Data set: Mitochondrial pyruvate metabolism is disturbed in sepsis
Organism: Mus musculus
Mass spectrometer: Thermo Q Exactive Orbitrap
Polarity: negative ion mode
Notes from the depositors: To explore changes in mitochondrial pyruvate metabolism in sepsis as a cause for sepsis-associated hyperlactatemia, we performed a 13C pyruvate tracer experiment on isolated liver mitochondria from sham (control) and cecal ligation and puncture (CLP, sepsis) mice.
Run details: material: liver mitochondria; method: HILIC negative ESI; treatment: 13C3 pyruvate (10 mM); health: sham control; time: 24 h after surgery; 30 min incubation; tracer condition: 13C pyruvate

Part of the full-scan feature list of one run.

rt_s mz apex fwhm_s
1886 808.510 4.7e5 50
1887 795.515 3.0e6 29
1887 532.388 1.2e6 17
1887 923.500 8.2e5 10
1887 265.147 6.4e5 31
1887 145.014 5.5e5 50
1888 399.219 5.4e5 11
1888 279.216 7.7e5 7
1889 279.224 4.1e6 13
1889 462.332 9.1e5 13
1890 113.926 2.8e6 183
1890 279.244 7.1e5 13
1890 117.925 5.4e5 90
1891 771.515 1.0e7 40
1891 315.207 2.3e6 13
1891 625.522 1.5e6 15
1891 774.563 5.8e5 14
1892 110.976 1.5e6 215
1892 325.236 9.7e5 13
1892 725.592 8.7e5 13
1892 375.219 6.4e5 14
1892 611.507 4.3e6 15
1892 280.228 7.8e5 4
1892 469.436 6.3e5 11
1892 419.318 5.1e5 255
1892 408.310 4.7e5 15
1893 369.274 7.7e5 17
1893 802.593 6.2e5 14
1893 279.241 2.0e6 13
1893 117.919 1.6e6 152
1893 393.292 5.8e5 20
1894 405.266 1.7e6 10
1894 311.294 1.3e6 31
1895 402.311 5.9e5 12
1896 326.268 2.7e6 18
1896 337.284 1.8e6 27
1896 116.921 6.1e6 84
1896 132.923 4.7e6 177
1896 658.577 1.3e6 10
1896 433.319 1.2e6 37
1897 116.928 1.1e7 66
1897 99.926 5.2e6 204
1897 101.934 2.0e6 186
1897 99.009 8.6e5 37
1897 132.942 8.4e5 180
1897 100.926 6.1e5 181
1897 457.363 2.6e6 51
1897 414.313 2.1e6 14
1897 386.289 1.6e6 17
1897 416.310 7.1e5 13
1897 578.490 4.6e5 55
1898 445.319 6.9e5 11
1898 267.232 5.6e6 14
1898 469.364 1.8e6 18
1898 424.341 1.3e6 15
1900 440.364 1.2e6 15
1901 212.070 5.8e5 22
1902 378.336 5.3e6 15
1902 481.400 1.0e6 14
1902 461.289 4.5e5 18
1902 582.377 3.2e6 171
1902 331.254 5.5e5 13
1903 414.332 7.9e5 13
1903 655.420 5.0e5 14
1903 354.310 4.5e5 14
1904 459.379 9.3e5 18
1904 431.340 8.0e5 15
1904 283.238 6.4e5 15
1904 437.289 4.7e5 15
1905 455.384 6.1e6 14
1906 332.269 8.6e5 108
1906 238.217 4.8e5 13
1907 413.289 2.7e6 14
1908 695.310 3.3e6 10
1908 583.380 1.0e6 92
1909 393.346 2.1e6 23
1909 255.223 4.6e6 14
1910 585.488 6.3e5 10
1910 213.074 6.2e5 54
1910 661.522 4.5e5 15
1912 634.577 2.5e6 10
1912 337.234 2.1e6 17
1912 255.340 8.2e5 2
1912 255.211 4.9e5 12
1912 355.294 4.0e6 14
1912 315.252 3.3e6 14
1912 256.228 1.5e6 6
1912 256.229 1.4e6 10
1912 651.603 1.1e6 9
1912 869.530 8.7e5 36
1912 288.229 6.8e5 14
1912 659.546 4.6e5 15
1913 778.594 9.8e5 14
1913 393.283 9.1e5 271
1913 389.244 9.0e5 11
1913 891.526 9.0e5 9
1913 609.509 8.3e5 9
1913 611.536 7.0e5 11
1913 417.284 5.4e5 15
1913 365.234 2.5e6 14
